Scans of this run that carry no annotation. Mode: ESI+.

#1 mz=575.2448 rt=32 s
above 30% of base peak: m/z 120.0811	166.0864
10-30%: m/z 167.0895
below 10%: m/z 103.0547	121.0842	131.0497	145.0494	149.0598	163.0607

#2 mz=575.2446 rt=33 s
above 30% of base peak: m/z 120.0811	166.0864
10-30%: m/z 167.0897
below 10%: m/z 103.0546	121.0846	131.0495	145.0499	149.0601	163.0596

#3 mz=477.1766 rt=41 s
above 30% of base peak: m/z 258.0673	276.0764
10-30%: m/z 200.0591	218.0714	236.0823	242.0989	277.0763	294.0873	459.1646	477.1764
below 10%: m/z 128.0023	137.0602	146.0117	152.0717	183.0665	197.1284	219.0768	220.1177	256.0826	259.0703	260.0800	411.1455

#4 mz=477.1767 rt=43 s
above 30% of base peak: m/z 258.0684	276.0758	294.0854
10-30%: m/z 183.0649	200.0582	218.0720	242.1015	277.0781	459.1668	477.1768
below 10%: m/z 128.0027	146.0115	164.0241	184.0982	210.0432	216.1231	220.1150	228.0535	236.0811	246.0666	259.0721	411.1395

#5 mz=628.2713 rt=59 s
above 30% of base peak: m/z 188.0709
10-30%: m/z 189.0745	205.0974
below 10%: m/z 118.0652	132.0810	144.0815	146.0604	147.0630	159.0921	190.0768	206.1007

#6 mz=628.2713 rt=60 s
above 30% of base peak: m/z 188.0709
10-30%: m/z 146.0603	189.0743	205.0975
below 10%: m/z 118.0655	132.0810	144.0811	147.0634	159.0920	190.0769	206.1006

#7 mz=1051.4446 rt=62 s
above 30% of base peak: m/z 188.0709	205.0975
10-30%: m/z 206.1004
below 10%: m/z 146.0606	189.0744	207.1051	628.2706	629.2722

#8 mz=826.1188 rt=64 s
above 30% of base peak: m/z 188.0708	622.0290
10-30%: m/z 205.0977	623.0335
below 10%: m/z 146.0598	159.0926	189.0740	206.1010	540.0061	624.0336

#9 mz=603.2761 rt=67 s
above 30% of base peak: m/z 188.0710
10-30%: m/z 189.0748	205.0974
below 10%: m/z 144.0809	145.0517	146.0610	147.0635	159.0920	163.0622	190.0717	206.0992	446.1662

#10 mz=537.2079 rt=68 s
above 30% of base peak: m/z 188.0706
10-30%: m/z 146.0606	189.0751	205.0983
below 10%: m/z 144.0804	159.0898	170.0549

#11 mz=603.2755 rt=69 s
above 30% of base peak: m/z 188.0708
10-30%: m/z 189.0738	205.0973
below 10%: m/z 132.0833	144.0794	146.0599	147.0630	159.0841	206.1000	238.0713	302.0798

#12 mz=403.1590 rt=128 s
above 30% of base peak: m/z 181.0861
10-30%: m/z 176.0840	192.0753	195.1012	207.1014
below 10%: m/z 121.0285	130.0660	137.0618	148.0531	148.0761	149.0573	151.0400	163.0743	165.0536	177.0576	177.0883	182.0894	183.0957	204.0965	211.0955	219.1000	283.1191

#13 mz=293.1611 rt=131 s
above 30% of base peak: m/z 147.0439
10-30%: m/z 119.0484	237.0746
below 10%: m/z 85.0283	91.0540	107.0507	112.0865	120.0555	120.0849	123.0459	139.0391	147.1231	148.0465	190.0732	193.0503	199.0765	204.1037	205.0953	216.1011	230.0826	275.1477	293.1643

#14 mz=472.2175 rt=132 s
above 30% of base peak: m/z 251.0915
10-30%: m/z 252.0951
below 10%: m/z 97.0290	127.0386	145.0471	151.0421	175.0362	178.0639	183.0665	187.0766	199.0709	207.0646	221.0831	247.0504	248.0495	253.0986	261.0724	322.1156	389.1015	447.1467	448.1422	472.2181

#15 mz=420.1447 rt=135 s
above 30% of base peak: m/z 420.1444
10-30%: m/z 137.0599	284.0907
below 10%: m/z 138.0588	147.0460	161.0648	162.0557	188.0714	194.0819	250.0541	264.0818	266.0899	272.0991	277.0844	282.0774	283.0858	283.1304	287.0551	296.0919	298.1158	330.1249	418.1713

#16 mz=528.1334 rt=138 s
above 30% of base peak: m/z 229.0967	347.0942	528.1312
10-30%: m/z 137.0612	257.0918	270.1037	329.1168	348.1098	365.1071	393.0984
below 10%: m/z 156.0803	157.0827	185.0433	185.0799	202.0437	258.0974	259.0819	297.1045	311.1034	331.1032	510.2018	526.1993

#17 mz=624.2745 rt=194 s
above 30% of base peak: m/z 622.0292
10-30%: m/z 301.1183	319.1298	540.0065
below 10%: m/z 140.0715	148.0759	201.0554	259.1088	287.1396	302.1223	320.1331	331.9548	337.1396	355.1188	393.9731	413.9780	415.9728	455.9897	475.9943	477.9913	541.0099	558.0175

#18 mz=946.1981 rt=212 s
above 30% of base peak: m/z 271.0605
10-30%: m/z 147.0445	230.0579	272.0638	323.0766	447.0926
below 10%: m/z 148.0486	177.0553	231.0630	241.0502	243.0653	259.0609	261.0765	269.0446	273.0667	287.0547	305.0660	324.0805	448.0954	499.1099	769.1611	770.1653

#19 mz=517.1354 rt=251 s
above 30% of base peak: m/z 269.0816
10-30%: m/z 177.0549	270.0849
below 10%: m/z 105.0700	121.1019	132.0804	133.1002	136.0636	137.0584	145.0271	158.1174	187.1480	203.1425	249.1100	271.0901	291.1187	291.1556	293.1383	307.1012	514.2732	514.3076	515.2787

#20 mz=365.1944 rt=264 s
above 30% of base peak: m/z 365.1914
10-30%: m/z 105.0721	347.1827	363.1773
below 10%: m/z 95.0868	97.0668	107.0506	107.0838	109.1014	121.0993	130.0658	131.0846	133.1029	157.0965	159.1163	171.1192	264.1947	290.0391	348.2580	349.1999	363.2309	363.2608

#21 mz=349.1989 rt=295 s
above 30% of base peak: m/z 349.1985
below 10%: m/z 81.0702	91.0541	93.0714	95.0865	105.0711	107.0864	109.1023	133.1030	145.1002	159.1182	163.1097	204.1026	211.1304	219.1752	221.1132	251.1277	261.1416	306.2397	331.1566	347.1782	347.2697

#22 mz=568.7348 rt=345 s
above 30% of base peak: m/z 504.7366	505.2396	536.7357
10-30%: m/z 490.7384	505.7388	537.2387	537.7393
below 10%: m/z 86.0971	120.0817	130.0644	335.2207	337.2357	449.2188	449.7232	463.6998	469.7023	476.7028	483.7119	491.2378	491.7455	506.2371	538.2354

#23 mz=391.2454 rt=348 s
above 30% of base peak: m/z 391.2457
below 10%: m/z 81.0710	95.0865	97.0645	107.0838	123.0813	135.1129	147.1155	149.0253	149.0954	155.0907	187.1129	188.1421	192.1070	199.0665	229.0837	246.1498	351.1836	352.1912	357.2015	375.2109	376.2511

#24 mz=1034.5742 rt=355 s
above 30% of base peak: m/z 887.5076	1034.5708
10-30%: m/z 211.1417	318.1490	358.2119	471.2995	564.2812	618.3691	675.3602	677.3690	788.4393	921.4884	1006.5941
below 10%: m/z 183.1494	417.2134	505.2813	530.3038	649.3636	678.3687	699.3558	888.5088	935.5043

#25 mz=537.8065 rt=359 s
above 30% of base peak: m/z 86.0972	120.0813	245.1286	261.1275	342.1807	392.1981	461.2552	489.2505	490.2525
10-30%: m/z 126.0546	167.1173	180.1026	195.1125	217.1342	233.1327	295.1450	343.1846	360.1951	374.2118	393.2021	462.2596	491.2646

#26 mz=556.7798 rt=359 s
above 30% of base peak: m/z 524.7810	525.2830
10-30%: m/z 525.7841
below 10%: m/z 356.1822	397.6989	404.7085	412.7231	413.2279	440.2284	454.2422	454.7428	475.7300	496.7506	497.2533	503.7567	504.2598	510.7822	511.2819	526.2855	526.7780	547.7766	556.7786

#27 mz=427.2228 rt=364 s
above 30% of base peak: m/z 391.2465
10-30%: m/z 392.2477	425.2885
below 10%: m/z 91.0557	93.0741	95.0879	97.0297	107.0856	121.1013	133.1021	135.1182	137.0599	157.1028	179.0688	195.0991	247.0885	293.2115	331.1530	351.1841	367.1836	369.1983	427.2227

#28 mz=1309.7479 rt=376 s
above 30% of base peak: m/z 999.5356	1000.5387
10-30%: m/z 935.5377	936.5434	1001.5396
below 10%: m/z 937.5452	1002.5406	1003.5401	1015.5033	1016.5039

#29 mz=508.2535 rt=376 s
above 30% of base peak: m/z 476.2548	476.7567
10-30%: m/z 477.2578
below 10%: m/z 364.1968	364.6998	388.7228	391.6984	405.7145	420.7388	421.2430	433.7281	434.2276	441.2204	448.2238	448.7279	449.2247	455.2335	462.2555	462.7567	477.7590	478.2578	508.2519

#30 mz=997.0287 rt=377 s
above 30% of base peak: m/z 935.5371	936.5410
10-30%: m/z 937.5434
below 10%: m/z 476.2575	476.7578	508.2543	508.7575	509.2560	830.4844	865.4664	893.4938	908.5095	938.5449	977.5497	978.5556

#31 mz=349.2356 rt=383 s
above 30% of base peak: m/z 349.2342
10-30%: m/z 109.0646	121.1017	131.0819	151.1114	293.1322
below 10%: m/z 79.0555	93.0681	107.0870	119.0850	123.0820	125.0931	135.1183	149.1289	163.1465	179.1425	207.1031	213.0480	289.1812	329.1926	333.1753	347.2150

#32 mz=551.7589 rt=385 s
above 30% of base peak: m/z 519.7598	520.2624
10-30%: m/z 130.0652	520.7631
below 10%: m/z 335.2219	449.2199	449.7281	455.2336	463.2190	463.7189	464.2467	464.7443	484.7256	491.7292	492.2312	499.2407	505.7598	506.2621	521.2672	522.2572	549.3450	551.7580

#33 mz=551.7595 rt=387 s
above 30% of base peak: m/z 519.7590	520.2620
10-30%: m/z 130.0655	520.7626	549.3442
below 10%: m/z 155.0081	237.1100	255.1207	293.2109	335.2187	351.2528	412.7224	435.7096	449.2167	449.7278	455.2302	464.2282	491.7230	505.7687	506.2629	522.2562	551.7537

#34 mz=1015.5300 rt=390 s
above 30% of base peak: m/z 1015.5300

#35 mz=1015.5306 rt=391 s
above 30% of base peak: m/z 1015.5302

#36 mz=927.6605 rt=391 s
above 30% of base peak: m/z 335.1898	353.2007	595.4036
10-30%: m/z 317.1797	336.1937	341.2076	354.2043	371.2106	596.4075	613.4144	631.4246
below 10%: m/z 318.1846	333.1726	337.1913	339.1828	355.2081	372.2141	597.4095	614.4180	615.4205	632.4296	633.4312

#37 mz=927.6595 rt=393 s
above 30% of base peak: m/z 333.1744	335.1886	339.1912	351.1848	353.1996
10-30%: m/z 334.1785	341.2070	352.1868	595.4047	629.4099	631.4244
below 10%: m/z 317.1800	336.1944	340.1934	354.2025	371.2120	596.4017	611.4000	613.4146	627.3925	628.3989	630.4145

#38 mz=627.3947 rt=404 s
above 30% of base peak: m/z 317.2094	333.1750	335.2192	351.1851	369.1955
10-30%: m/z 277.2159	331.1875	333.2025	352.1876	370.2003	624.0319	627.3926
below 10%: m/z 318.2166	334.1772	334.2105	335.1451	336.2222	337.1651	337.2325	467.2932	625.0420	625.3864

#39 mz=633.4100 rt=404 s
above 30% of base peak: m/z 339.1907	369.1961
10-30%: m/z 317.2086	333.1743	335.2197	337.1610	337.2066	340.1950	351.1849
below 10%: m/z 209.0767	318.2107	336.2253	337.1284	338.2061	339.1423	341.1548	341.2031	352.1893	353.2015	355.2182	370.2007	631.4230

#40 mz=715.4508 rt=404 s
above 30% of base peak: m/z 421.2333
10-30%: m/z 321.1441	419.1834	419.2766	422.2360
below 10%: m/z 146.9801	203.0450	317.2064	339.1915	369.2411	387.2537	393.2608	417.2658	418.2820	419.2365	420.1917	420.2771	421.2965	423.2382	425.2156	712.4392	713.4374

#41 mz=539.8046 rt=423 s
above 30% of base peak: m/z 539.8041
below 10%: m/z 356.1829	363.1885	370.1792	395.7285	412.7258	413.2246	417.7143	418.2219	419.7307	420.2341	426.7211	452.2730	469.2643	469.7681	476.2731	476.7698	517.2961	525.8086	526.3080	526.8080	530.8013

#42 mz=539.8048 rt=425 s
above 30% of base peak: m/z 539.8055
10-30%: m/z 525.8066
below 10%: m/z 267.1200	356.1864	363.1919	363.6928	395.7276	412.7244	413.2251	419.7321	420.2338	452.2772	469.2640	469.7644	474.2540	476.2697	476.7751	477.2796	526.3064	526.8067	530.7982	537.3468

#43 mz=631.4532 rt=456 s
above 30% of base peak: m/z 335.2196	613.4434	629.4373	631.4522
10-30%: m/z 317.2083	319.2263	323.1483	331.2237	336.2216	353.2312	614.4528	628.4276
below 10%: m/z 123.0451	195.1006	197.0811	237.1093	321.2422	335.1805	351.2132	553.2255	611.4250	629.3459

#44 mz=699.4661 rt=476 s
above 30% of base peak: m/z 699.4639
below 10%: m/z 123.0410	181.0850	193.0852	197.0785	209.0786	211.0935	223.0943	237.1084	293.1380	293.2126	311.1486	343.2223	349.2021	351.2136	367.1759	369.1527	381.1877	397.1709	697.3456	697.4285	697.5114

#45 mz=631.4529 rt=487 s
above 30% of base peak: m/z 335.2202	629.4382	631.4566
10-30%: m/z 317.2083	319.2277	336.2248	628.4258
below 10%: m/z 181.0835	195.0973	197.0770	237.1100	253.1428	318.2084	320.2273	333.2011	334.2075	335.1803	351.2169	353.2307	611.4421	613.4442	615.4665

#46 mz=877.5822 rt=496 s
above 30% of base peak: m/z 877.5854
below 10%: m/z 181.0856	197.0766	211.0989	237.1103	277.2178	295.1505	309.2800	310.2824	311.1456	325.1171	385.1845	423.1999	427.2312	459.2140	481.2622	483.2587	501.2917	529.3470	836.8731	874.5875	875.5870

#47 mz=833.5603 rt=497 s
above 30% of base peak: m/z 833.5607
below 10%: m/z 123.0421	197.0767	223.0963	235.1291	237.1078	267.1222	271.1143	278.2239	301.2075	309.1337	309.2805	311.1543	323.1443	325.1591	365.1944	385.1797	397.1778	425.2210	457.2421	471.2296	831.4850

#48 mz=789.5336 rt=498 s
above 30% of base peak: m/z 789.5325
below 10%: m/z 137.0580	163.0734	179.0707	181.0882	197.0771	211.0968	237.1054	295.1508	309.2822	310.2827	311.1518	323.1505	325.1356	369.1982	413.1695	413.2170	427.2326	434.3695	475.2220	786.4998	787.4825

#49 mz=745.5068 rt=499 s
above 30% of base peak: m/z 745.5079
below 10%: m/z 123.0436	151.1145	197.0833	209.0778	221.1181	223.0944	225.0778	237.1100	251.1622	285.1250	293.1487	295.1547	311.1482	357.1490	367.1751	399.2048	651.4243	742.4855	742.5386	743.4822	743.5180

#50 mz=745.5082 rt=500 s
above 30% of base peak: m/z 745.5068
below 10%: m/z 123.0413	123.0818	137.0532	163.0724	195.0998	209.0843	236.1063	237.1055	251.1260	267.1251	295.1525	310.2809	325.1642	367.1961	385.1900	743.3695	743.5098

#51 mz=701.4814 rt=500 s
above 30% of base peak: m/z 701.4813
below 10%: m/z 121.0988	123.0418	137.0587	181.0853	206.0860	211.0969	223.0997	237.1112	293.2153	307.1592	309.1663	311.1501	329.1578	341.1595	371.1685	385.1873	399.2084	586.3990	698.4009	698.4993	699.4627

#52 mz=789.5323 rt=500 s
above 30% of base peak: m/z 789.5328
below 10%: m/z 123.0424	137.0578	179.0653	253.1386	269.1314	291.1677	327.1790	353.1563	354.1565	395.1633	403.2003	622.1541	786.5459	787.4754	787.5242

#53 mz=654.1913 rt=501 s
above 30% of base peak: m/z 594.1678	595.1707	596.1672
10-30%: m/z 309.2786	494.1544	597.1780
below 10%: m/z 123.0420	137.0595	196.1335	197.0826	214.1416	310.2820	494.0995	495.1621	496.1509	520.1208	521.1461	522.1436	523.1417	537.1744	538.1529	654.1921

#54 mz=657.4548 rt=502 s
above 30% of base peak: m/z 657.4555
10-30%: m/z 594.1689	595.1711	596.1678
below 10%: m/z 123.0413	181.0826	197.0806	209.0770	237.1068	253.1024	311.1501	369.1932	494.1531	495.1559	496.1527	497.1571	521.1473	522.1440	523.1429	537.1761	597.1742	655.4097

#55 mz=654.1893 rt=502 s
above 30% of base peak: m/z 309.2783	594.1698	595.1721	596.1677
10-30%: m/z 310.2820	597.1712
below 10%: m/z 117.0382	123.0418	196.1363	209.0811	210.1473	223.1745	237.1100	253.1053	295.1490	311.1538	351.1835	381.1834	494.1503	496.1513	594.0933	651.3607

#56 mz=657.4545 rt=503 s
above 30% of base peak: m/z 657.4543
10-30%: m/z 594.1666	595.1712	596.1651
below 10%: m/z 123.0421	137.0580	151.0749	179.0681	181.0840	197.0849	210.1484	237.1115	323.1461	329.1537	353.1598	369.1815	494.1523	495.1497	496.1523	597.1730	655.3553	655.4539

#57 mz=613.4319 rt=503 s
above 30% of base peak: m/z 611.4279	613.4293
10-30%: m/z 317.2084
below 10%: m/z 123.0423	137.0556	181.0818	195.0970	197.0780	198.8615	237.1124	267.1230	293.1358	295.1541	318.2115	327.2227	335.2176	349.1572	595.4280	596.4334	610.4203	610.4536	611.3210

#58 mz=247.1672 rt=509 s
above 30% of base peak: m/z 124.0875
10-30%: m/z 148.0856	149.9471
below 10%: m/z 83.0639	107.0622	125.0906	131.0022	163.9874	165.1151	168.9786

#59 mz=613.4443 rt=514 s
above 30% of base peak: m/z 317.2078	335.2203	613.4404
10-30%: m/z 181.0879	195.0702	197.0797	209.0788	237.1100	309.1774	311.1462	336.2230	353.1881	597.4487	610.4226	611.3514	611.4225
below 10%: m/z 121.0624	123.0439	223.0915	249.1155	325.1661	337.2335

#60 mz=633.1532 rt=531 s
above 30% of base peak: m/z 633.1532
10-30%: m/z 123.0420	179.0678	181.0858	237.1110	255.1191	329.1548	631.4518
below 10%: m/z 121.0644	137.0562	165.0914	195.0984	197.0783	209.1127	294.1422	309.1650	325.1628	327.1470	357.0686	387.1946	630.8968	631.3724

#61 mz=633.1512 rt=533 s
above 30% of base peak: m/z 633.1493
10-30%: m/z 357.0675
below 10%: m/z 123.0422	137.0584	181.0819	195.0988	197.0793	223.0611	225.0623	237.1085	255.1163	287.0123	295.1589	299.0610	301.0610	329.1636	355.0717	356.0712	357.1917	358.0683	374.1053	631.4517

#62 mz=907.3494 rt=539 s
above 30% of base peak: m/z 907.3502
below 10%: m/z 123.0397	181.0850	193.0875	197.0822	251.1225	259.1727	341.1626	385.1875	476.2683	887.3842

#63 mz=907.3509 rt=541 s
above 30% of base peak: m/z 907.3499
below 10%: m/z 283.1235	459.2455	515.1868	886.3683	887.3780

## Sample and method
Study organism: Rhinoceros
Instrument: maXis
Preparation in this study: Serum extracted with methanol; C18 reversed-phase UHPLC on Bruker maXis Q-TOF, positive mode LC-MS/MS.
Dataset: SD Zoo - Rhino serum - 2020
